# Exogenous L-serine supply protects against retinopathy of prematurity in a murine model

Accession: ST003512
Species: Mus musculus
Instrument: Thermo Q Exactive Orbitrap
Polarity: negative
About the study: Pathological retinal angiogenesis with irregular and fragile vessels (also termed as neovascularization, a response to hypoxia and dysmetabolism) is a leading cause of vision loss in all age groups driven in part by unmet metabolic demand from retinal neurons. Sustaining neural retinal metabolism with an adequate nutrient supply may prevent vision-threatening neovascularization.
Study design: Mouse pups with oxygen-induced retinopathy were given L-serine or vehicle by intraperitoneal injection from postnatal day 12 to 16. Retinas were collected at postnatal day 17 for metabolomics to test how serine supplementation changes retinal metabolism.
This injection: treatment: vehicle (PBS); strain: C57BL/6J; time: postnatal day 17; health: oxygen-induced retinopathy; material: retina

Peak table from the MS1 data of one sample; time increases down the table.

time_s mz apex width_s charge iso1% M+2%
872 177.902 2.8e4 96 - - -
873 192.910 1.0e5 87 - - -
873 191.065 1.3e4 11 - - -
875 196.901 4.6e4 77 - - -
876 236.952 5.1e4 77 - - -
876 196.909 2.7e4 91 - - -
878 94.996 2.2e4 30 - - -
878 197.902 1.4e4 52 - - -
882 116.905 2.4e4 11 - - -
882 108.019 1.7e4 31 - - -
882 194.856 1.5e4 15 - - -
882 95.024 1.3e4 41 - - -
882 121.039 1.2e4 56 - - -
883 91.029 5.9e4 30 - - -
883 122.035 3.3e4 40 - - -
883 130.040 3.3e4 29 - - -
883 148.050 2.9e4 33 - - -
883 92.024 2.8e4 31 - - -
883 136.050 2.7e4 31 - - -
883 133.051 2.7e4 33 - - -
883 105.044 2.5e4 33 - - -
883 175.061 2.2e4 33 - - -
883 172.061 1.8e4 30 - - -
883 189.077 1.7e4 15 - - -
883 82.040 1.7e4 45 - - -
883 118.931 1.6e4 75 - - -
883 147.066 1.6e4 40 - - -
883 124.050 1.6e4 44 - - -
883 177.077 1.3e4 34 - - -
883 107.024 1.3e4 33 - - -
883 187.061 1.2e4 30 - - -
883 184.062 1.2e4 37 - - -
883 161.045 1.1e4 10 - - -
886 99.924 1.0e5 54 - - -
886 350.859 1.9e4 72 - - -
886 190.972 1.4e4 25 - - -
886 195.912 1.2e4 73 - - -
887 273.882 2.8e4 84 - - -
887 110.035 2.3e4 93 - - -
887 116.950 2.3e4 17 - - -
